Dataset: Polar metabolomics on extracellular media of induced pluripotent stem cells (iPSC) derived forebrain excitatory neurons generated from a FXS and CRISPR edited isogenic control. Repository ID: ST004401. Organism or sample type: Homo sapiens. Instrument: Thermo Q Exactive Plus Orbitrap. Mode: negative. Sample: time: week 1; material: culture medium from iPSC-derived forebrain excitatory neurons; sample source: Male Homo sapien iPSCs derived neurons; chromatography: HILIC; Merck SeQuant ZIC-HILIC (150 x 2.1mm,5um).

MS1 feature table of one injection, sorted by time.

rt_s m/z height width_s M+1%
393 269.116 6.2e4 11 -
393 240.871 5.7e4 30 -
393 234.872 5.2e4 13 -
393 242.873 3.1e4 6 -
393 300.008 3.0e4 16 -
395 289.071 9.5e4 10 -
395 187.097 8.5e4 22 -
395 190.039 5.1e4 11 -
395 201.049 5.0e4 14 -
395 72.992 4.5e4 26 -
395 134.972 4.4e4 6 -
395 254.047 4.2e4 13 -
395 137.071 3.7e4 29 -
395 327.160 3.6e4 14 -
395 243.088 3.5e4 30 -
395 78.966 3.4e4 7 -
395 297.244 3.4e4 9 -
395 273.131 2.9e4 7 -
396 174.062 9.9e4 16 -
396 234.036 5.3e4 13 -
396 100.003 4.0e4 9 -
396 72.008 3.8e4 10 -
396 238.870 3.8e4 7 -
396 230.032 3.3e4 14 -
396 291.066 3.0e4 11 -
396 220.083 7.4e4 22 -
397 194.043 2.1e5 14 -
397 121.087 2.0e5 16 -
397 186.113 2.0e5 31 -
397 339.200 9.0e4 46 -
397 142.086 6.5e4 66 -
397 141.066 5.9e4 7 -
397 207.088 5.7e4 7 -
397 115.029 5.3e4 9 -
397 270.111 3.8e4 7 -
397 84.027 3.3e4 7 -
399 325.185 9.5e4 76 -
399 221.154 9.0e4 41 -
399 246.990 7.9e4 13 -
399 253.117 7.4e4 7 -
